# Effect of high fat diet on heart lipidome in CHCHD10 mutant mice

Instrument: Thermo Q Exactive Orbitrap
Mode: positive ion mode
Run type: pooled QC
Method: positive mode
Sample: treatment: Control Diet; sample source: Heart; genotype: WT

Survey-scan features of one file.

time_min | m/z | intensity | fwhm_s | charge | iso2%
23.49 | 392.2869 | 4.4e5 | 18 | - | -
23.49 | 1115.8291 | 4.4e5 | 5 | - | -
23.49 | 695.0096 | 4.2e5 | 33 | - | -
23.49 | 639.6272 | 4.2e5 | 5 | - | -
23.51 | 1060.8642 | 2.1e6 | 9 | - | -
23.51 | 1025.8957 | 1.1e6 | 8 | 1 | -
23.51 | 765.5780 | 8.0e5 | 30 | - | -
23.51 | 905.8123 | 7.4e5 | 9 | - | -
23.51 | 660.9519 | 4.4e5 | 13 | - | -
23.54 | 1010.8490 | 2.4e6 | 11 | 1 | -
23.54 | 1051.9118 | 1.1e6 | 9 | 1 | -
23.54 | 778.7639 | 6.4e5 | 14 | - | -
23.56 | 984.8335 | 2.1e6 | 9 | 1 | -
23.56 | 804.7777 | 1.5e6 | 16 | - | -
23.56 | 809.7397 | 6.8e5 | 8 | - | -
23.56 | 618.5130 | 6.8e5 | 23 | - | -
23.56 | 1121.9947 | 4.8e5 | 20 | - | -
23.58 | 951.7965 | 9.2e6 | 8 | 1 | -
23.58 | 907.7238 | 6.1e6 | 8 | 1 | 30
23.58 | 923.7435 | 3.8e6 | 6 | 1 | -
23.58 | 781.6119 | 3.8e6 | 8 | 1 | 22
23.58 | 713.5491 | 3.7e6 | 11 | - | -
23.58 | 535.3775 | 3.7e6 | 8 | 1 | -
23.58 | 645.4868 | 3.1e6 | 11 | 1 | -
23.58 | 1046.8112 | 2.5e6 | 12 | 1 | -
23.58 | 577.4247 | 2.2e6 | 9 | 1 | -
23.58 | 727.5648 | 2.0e6 | 8 | 1 | -
23.58 | 521.4554 | 1.9e6 | 9 | 1 | -
23.58 | 906.7526 | 1.9e6 | 24 | - | -
23.58 | 523.3773 | 1.9e6 | 9 | 1 | -
23.58 | 455.3146 | 1.8e6 | 11 | 1 | -
23.58 | 874.7856 | 1.7e6 | 25 | 1 | -
23.58 | 932.7681 | 1.6e6 | 12 | 1 | -
23.58 | 1061.8673 | 1.6e6 | 12 | - | -
23.58 | 823.7554 | 9.9e5 | 8 | - | -
23.58 | 699.5335 | 9.8e5 | 8 | - | -
23.58 | 861.7716 | 9.3e5 | 9 | - | -
23.58 | 395.3664 | 9.3e5 | 9 | - | -
23.58 | 752.7480 | 9.0e5 | 7 | - | -
23.58 | 495.3461 | 9.0e5 | 5 | - | -
23.58 | 685.5175 | 9.0e5 | 6 | - | -
23.58 | 495.4397 | 8.5e5 | 9 | - | -
23.58 | 643.4713 | 8.4e5 | 8 | - | -
23.58 | 667.6159 | 8.0e5 | 8 | - | -
23.58 | 507.3464 | 7.8e5 | 5 | - | -
23.58 | 1050.7708 | 7.0e5 | 8 | - | -
23.58 | 463.4289 | 6.9e5 | 8 | - | -
23.58 | 962.7648 | 6.8e5 | 6 | - | -
23.58 | 563.4088 | 5.8e5 | 6 | - | -
23.58 | 631.4720 | 5.6e5 | 5 | - | -
23.58 | 617.4550 | 5.1e5 | 6 | - | -
23.60 | 964.8088 | 8.0e6 | 8 | 1 | 27
23.60 | 866.7776 | 7.0e6 | 11 | 1 | 24
23.60 | 876.7999 | 6.6e6 | 11 | 1 | 21
23.60 | 885.6701 | 6.6e6 | 8 | 1 | 20
23.60 | 836.7679 | 5.7e6 | 8 | 1 | -
23.60 | 936.7791 | 5.3e6 | 8 | 1 | 22
23.60 | 862.7847 | 4.6e6 | 9 | 1 | -
23.60 | 850.7838 | 4.3e6 | 9 | 1 | 22
23.60 | 603.4395 | 3.8e6 | 8 | 1 | -
23.60 | 467.3146 | 3.6e6 | 8 | 1 | -
23.60 | 714.5519 | 3.3e6 | 8 | 1 | -
23.60 | 509.3618 | 2.6e6 | 8 | 1 | -
23.60 | 399.2521 | 2.5e6 | 8 | 1 | -
23.60 | 659.5013 | 2.3e6 | 8 | - | -
23.60 | 591.4401 | 2.0e6 | 8 | 1 | -
23.60 | 739.5650 | 1.8e6 | 9 | 1 | -
23.60 | 660.5059 | 1.6e6 | 5 | - | -
23.60 | 835.7575 | 1.5e6 | 8 | - | -
23.60 | 901.6452 | 1.4e6 | 8 | - | -
23.60 | 900.8006 | 1.4e6 | 20 | - | -
23.60 | 831.6635 | 1.3e6 | 6 | 1 | -
23.60 | 902.6489 | 1.3e6 | 6 | - | -
23.60 | 771.6456 | 1.2e6 | 6 | - | -
23.60 | 493.4242 | 1.2e6 | 8 | - | -
23.60 | 373.2365 | 1.2e6 | 8 | - | -
23.60 | 975.7376 | 1.2e6 | 13 | - | -
23.60 | 797.6622 | 1.2e6 | 6 | - | -
23.60 | 327.3036 | 1.2e6 | 6 | - | -
23.60 | 807.6255 | 1.2e6 | 6 | - | -
23.60 | 1036.8642 | 1.1e6 | 10 | 1 | -
23.60 | 753.5789 | 8.4e5 | 6 | - | -
23.60 | 387.2523 | 8.0e5 | 8 | - | -
23.60 | 481.3303 | 7.5e5 | 5 | - | -
23.60 | 545.5070 | 7.5e5 | 8 | - | -
23.60 | 873.6915 | 7.0e5 | 17 | - | -
23.60 | 811.7554 | 6.8e5 | 5 | - | -
23.60 | 439.2834 | 6.4e5 | 4 | - | -
23.63 | 888.7992 | 4.3e6 | 13 | 1 | -
23.63 | 671.5020 | 3.3e6 | 11 | 1 | 20
23.63 | 547.4710 | 2.5e6 | 9 | 1 | -
23.63 | 823.6773 | 2.1e6 | 11 | 1 | -
23.63 | 441.2991 | 1.6e6 | 11 | - | -
23.63 | 824.7676 | 1.4e6 | 9 | 1 | -
23.63 | 830.7929 | 1.3e6 | 13 | 1 | -
23.63 | 767.5982 | 1.3e6 | 8 | - | -
23.63 | 519.4402 | 1.2e6 | 5 | - | -
23.63 | 805.7819 | 1.2e6 | 13 | - | -
23.63 | 988.7787 | 1.1e6 | 7 | - | -
23.63 | 632.5271 | 8.9e5 | 17 | - | -
23.63 | 575.4085 | 8.5e5 | 8 | - | -
23.63 | 331.1895 | 7.8e5 | 9 | - | -
23.63 | 846.6797 | 7.0e5 | 6 | - | -
23.63 | 549.3929 | 4.3e5 | 6 | - | -
23.64 | 944.8189 | 2.3e6 | 9 | 1 | -
23.64 | 573.4865 | 2.0e6 | 12 | - | -
23.64 | 904.8202 | 1.2e6 | 12 | - | -
23.64 | 1040.8623 | 1.1e6 | 9 | - | -
23.67 | 849.6933 | 2.5e6 | 9 | 1 | -
23.67 | 550.5909 | 2.3e6 | 7 | 1 | -
23.67 | 827.7095 | 1.2e6 | 8 | - | -
23.67 | 1054.8764 | 1.1e6 | 19 | 1 | -
23.67 | 976.7429 | 8.7e5 | 11 | - | -
23.67 | 1014.7941 | 8.7e5 | 12 | - | -
23.69 | 1022.8136 | 9.6e6 | 12 | 1 | -
23.69 | 864.7599 | 4.5e6 | 11 | 1 | -
23.69 | 754.6905 | 2.8e6 | 13 | - | -
23.69 | 865.5530 | 2.4e6 | 7 | 1 | -
23.69 | 1066.8252 | 1.4e6 | 12 | 1 | -
23.69 | 794.5649 | 1.1e6 | 11 | - | -
23.69 | 1080.8899 | 7.9e5 | 14 | - | -
23.69 | 1014.8460 | 5.7e5 | 10 | - | -
23.71 | 966.8466 | 7.0e6 | 15 | 1 | -
23.71 | 901.7234 | 5.3e6 | 15 | 1 | -
23.71 | 940.8304 | 5.1e6 | 13 | 1 | -
23.71 | 955.8485 | 4.7e6 | 13 | - | -
23.71 | 875.7071 | 3.0e6 | 12 | 1 | -
23.71 | 1048.8278 | 2.5e6 | 12 | 1 | -
23.71 | 879.7416 | 2.2e6 | 8 | - | -
23.71 | 926.8134 | 1.9e6 | 8 | 1 | -
23.71 | 917.6981 | 1.5e6 | 8 | 1 | -
23.71 | 958.7833 | 1.1e6 | 11 | 1 | -
23.71 | 899.7060 | 1.1e6 | 13 | - | -
23.71 | 1003.8478 | 1.0e6 | 10 | - | -
23.71 | 900.7100 | 9.9e5 | 15 | - | -
23.74 | 890.7770 | 6.0e6 | 13 | 1 | -
23.74 | 951.7384 | 5.1e6 | 11 | 1 | -
23.74 | 925.7235 | 4.3e6 | 9 | 1 | -
23.74 | 938.8162 | 2.7e6 | 12 | 1 | -
23.74 | 409.3821 | 1.6e6 | 13 | - | -
23.74 | 897.6792 | 1.6e6 | 11 | - | -
23.74 | 1116.8403 | 1.0e6 | 10 | 1 | -
23.74 | 854.7284 | 8.6e5 | 11 | - | -
23.74 | 737.0563 | 7.3e5 | 37 | - | -
23.74 | 597.4866 | 6.6e5 | 7 | - | -
23.74 | 1040.8104 | 6.5e5 | 12 | 1 | -
23.74 | 769.5553 | 6.3e5 | 8 | - | -
23.76 | 1030.8774 | 6.3e6 | 11 | 1 | -
23.76 | 1004.8619 | 5.4e6 | 12 | 1 | -
23.76 | 1016.8616 | 4.7e6 | 8 | 1 | -
23.76 | 990.8466 | 3.6e6 | 12 | 1 | -
23.76 | 952.8313 | 3.0e6 | 8 | 1 | -
23.76 | 967.7134 | 1.7e6 | 8 | 1 | -
23.76 | 988.8304 | 1.6e6 | 11 | 1 | -
23.76 | 755.6940 | 1.3e6 | 11 | - | -
23.76 | 941.6984 | 1.1e6 | 13 | 1 | -
23.78 | 780.7061 | 5.0e6 | 13 | 1 | -
23.78 | 776.5570 | 7.1e5 | 37 | - | -
23.78 | 618.5119 | 5.9e5 | 6 | - | -
23.78 | 787.6028 | 5.1e5 | 6 | - | -
23.80 | 806.7214 | 9.6e6 | 12 | 1 | -
23.80 | 426.4658 | 2.3e6 | 6 | - | -
23.80 | 1050.8416 | 1.7e6 | 15 | - | -
23.80 | 1043.8812 | 1.1e6 | 6 | - | -
23.80 | 1042.8769 | 1.1e6 | 13 | - | -
23.80 | 793.5551 | 1.0e6 | 10 | - | -
23.83 | 909.7697 | 6.1e6 | 10 | - | -
23.83 | 935.7872 | 3.0e6 | 14 | - | -
23.83 | 1056.8931 | 1.9e6 | 12 | 1 | -
23.83 | 977.7541 | 1.8e6 | 11 | 1 | -
23.83 | 706.6477 | 1.8e6 | 8 | 1 | -
23.83 | 1092.8388 | 1.6e6 | 8 | - | -
23.83 | 969.7257 | 1.2e6 | 11 | - | -
23.83 | 832.8101 | 1.1e6 | 13 | - | -
23.83 | 1012.8654 | 1.0e6 | 8 | - | -
23.83 | 1082.9082 | 9.9e5 | 8 | - | -
23.83 | 1038.8797 | 9.0e5 | 9 | - | -
23.84 | 922.7057 | 1.6e6 | 5 | - | -
23.84 | 943.7126 | 1.6e6 | 9 | 1 | 21
23.84 | 1003.7682 | 1.2e6 | 5 | - | -
23.84 | 931.7724 | 7.2e5 | 5 | - | -
23.87 | 1024.8297 | 8.8e6 | 17 | 1 | -
23.87 | 920.8236 | 8.1e6 | 9 | 1 | -
23.87 | 908.7678 | 5.2e6 | 13 | - | -
23.87 | 922.6866 | 2.7e6 | 9 | - | -
23.87 | 1090.8769 | 9.8e5 | 6 | - | -
23.89 | 927.7378 | 7.4e6 | 9 | 1 | -
23.89 | 825.6904 | 6.9e6 | 8 | 1 | -
23.89 | 910.7828 | 6.4e6 | 22 | - | -
23.89 | 521.4554 | 5.7e6 | 9 | 1 | -
23.89 | 934.7837 | 5.0e6 | 12 | - | -
23.89 | 960.7980 | 2.9e6 | 9 | - | -
23.89 | 836.7705 | 2.8e6 | 5 | 1 | -
23.89 | 799.6755 | 2.7e6 | 8 | - | -
23.89 | 867.6803 | 2.5e6 | 9 | - | -
23.89 | 841.6645 | 1.9e6 | 5 | - | -
23.89 | 851.7855 | 1.9e6 | 9 | - | -
23.89 | 1058.9047 | 1.7e6 | 8 | - | -
23.91 | 547.4709 | 8.0e6 | 9 | 1 | -
23.91 | 877.8010 | 3.8e6 | 10 | - | -
23.91 | 863.7871 | 3.3e6 | 7 | - | -
23.91 | 852.7958 | 3.1e6 | 5 | - | -
23.91 | 495.4395 | 2.5e6 | 8 | - | -
23.91 | 1016.8098 | 1.9e6 | 8 | - | -
23.91 | 979.7683 | 1.8e6 | 6 | - | -
23.91 | 1091.8818 | 1.4e6 | 8 | - | -
23.93 | 573.4865 | 7.1e6 | 9 | 1 | -
23.93 | 523.4714 | 3.9e6 | 9 | - | -
23.93 | 889.8054 | 3.3e6 | 8 | - | -
23.93 | 838.7814 | 2.3e6 | 5 | - | -
23.95 | 954.8451 | 7.3e6 | 11 | - | -
23.95 | 928.8307 | 6.6e6 | 11 | 1 | -
23.95 | 918.8046 | 6.0e6 | 9 | 1 | -
23.95 | 829.7265 | 3.5e6 | 9 | - | -
23.95 | 830.7274 | 3.0e6 | 9 | - | -
23.95 | 846.6441 | 2.3e6 | 6 | - | -
23.97 | 850.7636 | 7.8e6 | 10 | - | -
23.97 | 881.7575 | 5.9e6 | 9 | 1 | 37
23.97 | 768.6641 | 4.5e6 | 10 | 1 | -
23.97 | 911.7847 | 4.4e6 | 20 | - | -
23.97 | 1068.8395 | 2.1e6 | 9 | - | -
23.97 | 1042.8258 | 2.0e6 | 10 | - | -
24.00 | 855.7406 | 4.1e6 | 11 | 1 | -
24.00 | 919.7145 | 3.2e6 | 10 | 1 | -
24.00 | 866.7782 | 2.5e6 | 6 | - | -
24.01 | 953.7532 | 6.3e6 | 20 | 1 | -
24.01 | 649.5171 | 6.6e5 | 8 | - | -
24.03 | 1032.8916 | 8.6e6 | 20 | 1 | -
24.03 | 992.8624 | 7.3e6 | 12 | 1 | -
24.03 | 1018.8786 | 5.6e6 | 13 | 1 | -
24.03 | 943.7144 | 2.3e6 | 5 | - | -
24.06 | 980.8617 | 7.8e6 | 10 | - | -
24.06 | 893.6976 | 2.8e6 | 14 | - | -
24.06 | 1044.8935 | 1.7e6 | 9 | - | -
24.06 | 1058.9089 | 1.6e6 | 8 | 1 | -
24.06 | 979.7700 | 1.6e6 | 8 | - | -
24.06 | 969.7299 | 1.3e6 | 8 | - | -
24.08 | 782.7221 | 5.1e6 | 14 | 1 | -
24.08 | 967.8495 | 3.4e6 | 8 | - | -
24.08 | 409.3819 | 2.1e6 | 7 | - | -
24.08 | 902.7282 | 1.7e6 | 5 | - | -
24.10 | 1034.9073 | 9.5e6 | 10 | 1 | 33
24.10 | 955.7683 | 7.2e6 | 8 | 1 | -
24.10 | 1020.8925 | 7.1e6 | 9 | 1 | 31
24.10 | 991.8439 | 1.7e6 | 10 | - | -
24.12 | 936.7992 | 6.2e6 | 19 | 1 | -
24.12 | 962.8142 | 5.9e6 | 16 | 1 | -
24.12 | 945.7285 | 2.3e6 | 5 | 1 | -
24.12 | 1060.9229 | 2.0e6 | 7 | 1 | -
24.12 | 1052.8606 | 1.8e6 | 14 | - | -
24.12 | 988.8310 | 1.5e6 | 9 | - | -
24.12 | 388.3413 | 1.3e6 | 14 | - | -
24.14 | 1092.8934 | 2.2e6 | 7 | - | -
24.14 | 372.3182 | 1.6e6 | 14 | - | -
24.14 | 626.5215 | 1.1e6 | 8 | - | -
24.17 | 788.6142 | 9.2e6 | 6 | - | -
24.17 | 787.6659 | 3.3e6 | 9 | - | -
24.17 | 933.7903 | 1.7e6 | 10 | - | -
24.17 | 537.5345 | 1.6e6 | 14 | - | -
24.19 | 913.8898 | 6.7e6 | 5 | 1 | -
24.19 | 886.8576 | 2.5e6 | 6 | - | -
24.20 | 570.5460 | 4.3e6 | 10 | - | -
24.20 | 894.8359 | 3.9e6 | 7 | - | -
24.20 | 827.7076 | 3.9e6 | 13 | - | -
24.20 | 899.8764 | 3.4e6 | 11 | - | -
24.20 | 921.7257 | 2.6e6 | 6 | - | -
24.22 | 901.8949 | 7.2e6 | 10 | - | -
24.22 | 901.7276 | 5.1e6 | 11 | - | -
24.22 | 883.7721 | 4.9e6 | 11 | - | -
24.22 | 831.7406 | 3.4e6 | 10 | - | -
24.25 | 523.4716 | 9.0e6 | 9 | 1 | -
24.25 | 857.7596 | 7.0e6 | 10 | 1 | -
24.25 | 880.8291 | 4.7e6 | 8 | - | -
24.27 | 551.5032 | 8.7e6 | 12 | 1 | -
24.27 | 901.8770 | 4.7e6 | 9 | - | -
24.27 | 1018.8246 | 2.6e6 | 7 | - | -
24.29 | 875.8584 | 5.8e6 | 11 | - | -
24.29 | 786.5987 | 4.8e6 | 15 | - | -
24.29 | 884.7761 | 4.1e6 | 9 | - | -
24.29 | 866.8155 | 2.5e6 | 11 | - | -
24.29 | 1070.8582 | 1.3e6 | 14 | - | -
24.31 | 874.8551 | 6.0e6 | 13 | - | -
24.31 | 828.7131 | 1.3e6 | 15 | - | -
24.33 | 810.5999 | 6.1e6 | 5 | 1 | -
24.33 | 834.5996 | 5.9e6 | 5 | - | -
24.33 | 760.5838 | 4.8e6 | 14 | - | -
24.33 | 792.5517 | 2.7e6 | 32 | - | -
24.33 | 895.7134 | 2.7e6 | 16 | 1 | -
24.33 | 869.6987 | 2.5e6 | 15 | - | -
24.33 | 1044.8414 | 2.3e6 | 17 | - | -
24.35 | 938.8139 | 8.2e6 | 23 | 1 | -
24.35 | 1020.8920 | 3.3e6 | 9 | 1 | -
24.35 | 969.8633 | 1.9e6 | 11 | - | -
24.38 | 956.7724 | 2.2e6 | 8 | - | -
24.39 | 1035.9115 | 3.5e6 | 10 | - | -
24.39 | 994.8779 | 2.9e6 | 9 | 1 | -
24.39 | 983.8800 | 2.6e6 | 10 | - | -
24.39 | 929.7542 | 1.9e6 | 8 | - | -
24.39 | 921.7285 | 1.8e6 | 6 | - | -
24.41 | 931.7703 | 7.1e6 | 11 | 1 | -
24.41 | 1022.9073 | 5.9e6 | 9 | 1 | -
24.41 | 1028.8605 | 5.5e6 | 16 | 1 | -
24.41 | 1009.8954 | 2.4e6 | 9 | - | -
24.41 | 990.8458 | 2.3e6 | 9 | 1 | -
24.41 | 983.8005 | 2.1e6 | 6 | - | -
24.41 | 894.7548 | 1.6e6 | 9 | - | -
24.41 | 856.7734 | 1.4e6 | 6 | - | -
24.41 | 391.2835 | 1.4e6 | 9 | - | -
24.41 | 947.7874 | 1.3e6 | 9 | - | -
24.44 | 906.7895 | 9.4e6 | 7 | 1 | -
24.44 | 996.8924 | 7.3e6 | 15 | 1 | -
24.44 | 957.7844 | 6.0e6 | 9 | 1 | -
24.44 | 964.8302 | 5.4e6 | 15 | 1 | -
24.44 | 1007.8746 | 1.9e6 | 6 | - | -
24.44 | 388.3413 | 1.2e6 | 9 | - | -
24.44 | 844.7373 | 1.1e6 | 9 | - | -
24.46 | 932.8084 | 2.9e6 | 16 | 1 | -
24.46 | 768.5527 | 2.3e6 | 9 | - | -
24.46 | 688.6020 | 1.2e6 | 5 | - | -
24.46 | 993.8604 | 9.5e5 | 5 | - | -
24.48 | 966.8451 | 4.8e6 | 28 | 1 | -
24.48 | 1030.8736 | 4.7e6 | 14 | 1 | -
24.48 | 880.7734 | 2.9e6 | 5 | - | -
24.48 | 1072.8727 | 2.5e6 | 5 | - | -
24.48 | 627.5333 | 1.4e6 | 10 | - | -
24.48 | 960.8354 | 1.0e6 | 6 | - | -
24.50 | 789.6176 | 4.1e6 | 10 | - | -
24.50 | 923.7444 | 3.2e6 | 9 | 1 | -
24.50 | 787.6672 | 3.0e6 | 14 | - | -
24.50 | 531.4075 | 3.0e6 | 168 | - | -
24.50 | 836.6141 | 2.0e6 | 8 | - | -
24.50 | 758.5688 | 1.7e6 | 8 | - | -
24.52 | 882.7543 | 9.6e6 | 19 | - | -
24.52 | 903.7451 | 7.8e6 | 11 | - | -
24.52 | 1012.9226 | 7.1e6 | 21 | 1 | -
24.52 | 934.8210 | 5.6e6 | 15 | 1 | -
24.52 | 885.7865 | 5.0e6 | 8 | - | -
24.54 | 876.6852 | 6.5e6 | 13 | - | -
24.54 | 834.5994 | 3.1e6 | 13 | - | -
24.54 | 898.7356 | 3.0e6 | 14 | - | -
24.57 | 788.6154 | 6.0e6 | 10 | - | -
24.57 | 806.5667 | 5.8e6 | 13 | 1 | -
24.57 | 859.7728 | 5.3e6 | 11 | 1 | 60
24.57 | 810.5989 | 4.4e6 | 14 | - | -
24.57 | 1046.8555 | 4.0e6 | 9 | 1 | -
24.58 | 782.5676 | 2.8e6 | 13 | - | -
24.58 | 988.8659 | 2.1e6 | 14 | - | -
24.58 | 787.6010 | 1.9e6 | 13 | - | -
24.60 | 851.8557 | 5.5e6 | 10 | - | -
24.60 | 851.6788 | 3.2e6 | 6 | - | -
24.60 | 580.5316 | 1.0e6 | 11 | - | -
24.63 | 908.8585 | 5.4e6 | 15 | 1 | -
24.65 | 882.7950 | 5.7e6 | 9 | 1 | -
24.65 | 976.8293 | 3.1e6 | 14 | - | -
24.65 | 1020.8414 | 3.0e6 | 13 | 1 | -
24.65 | 786.5986 | 2.9e6 | 10 | - | -
24.65 | 811.6028 | 2.5e6 | 13 | - | -
24.67 | 998.9078 | 3.8e6 | 13 | 1 | -
24.67 | 836.6146 | 1.9e6 | 7 | - | -
24.69 | 897.7285 | 3.7e6 | 17 | - | -
24.69 | 871.7145 | 2.6e6 | 11 | 1 | -
24.69 | 937.8888 | 2.5e6 | 17 | - | -
24.69 | 1031.8811 | 2.5e6 | 10 | - | -
24.69 | 1064.9544 | 1.6e6 | 10 | - | -
24.71 | 911.8248 | 8.1e6 | 14 | - | -
24.71 | 893.8306 | 6.1e6 | 18 | 1 | -
24.71 | 933.7891 | 3.9e6 | 19 | 1 | -
24.71 | 1024.9248 | 2.1e6 | 9 | - | -
24.71 | 1072.8715 | 1.3e6 | 9 | - | -
24.73 | 959.8015 | 3.2e6 | 9 | 1 | -
24.73 | 1018.8762 | 1.2e6 | 10 | - | -
24.76 | 884.8045 | 8.2e6 | 11 | 1 | -
24.76 | 832.7747 | 2.5e6 | 10 | 1 | -
24.76 | 391.2834 | 1.5e6 | 14 | - | -
24.76 | 634.5396 | 1.2e6 | 91 | - | -
24.76 | 1036.9253 | 1.0e6 | 9 | - | -
24.77 | 838.7841 | 6.6e6 | 10 | 1 | -
24.77 | 858.7883 | 4.2e6 | 9 | 1 | -
24.77 | 992.8605 | 2.4e6 | 12 | 1 | -
24.77 | 895.7685 | 2.1e6 | 6 | - | -
24.77 | 897.7712 | 1.9e6 | 14 | - | -
24.77 | 985.8201 | 1.7e6 | 12 | - | -
24.77 | 814.6657 | 1.7e6 | 13 | 1 | -
24.77 | 921.7857 | 1.5e6 | 9 | - | -
24.77 | 870.7526 | 1.4e6 | 13 | - | -
24.77 | 388.3415 | 1.2e6 | 13 | - | -
24.77 | 795.7255 | 1.2e6 | 22 | - | -
24.77 | 996.8879 | 1.1e6 | 10 | - | -
24.77 | 1010.9036 | 1.0e6 | 8 | - | -
24.79 | 1032.8912 | 5.4e6 | 18 | 1 | -
24.79 | 968.8597 | 4.6e6 | 13 | 1 | -
24.79 | 1038.9387 | 2.6e6 | 11 | 1 | -
24.79 | 563.5384 | 2.1e6 | 7 | 1 | -
24.79 | 1088.8990 | 1.0e6 | 7 | - | -
24.79 | 761.5882 | 8.1e5 | 8 | - | -
24.79 | 1022.9081 | 7.9e5 | 6 | - | -
24.82 | 886.8211 | 7.9e6 | 12 | 1 | -
24.82 | 994.8745 | 3.1e6 | 15 | 1 | -
24.82 | 716.6278 | 1.7e6 | 18 | - | -
24.82 | 797.7400 | 1.2e6 | 7 | - | -
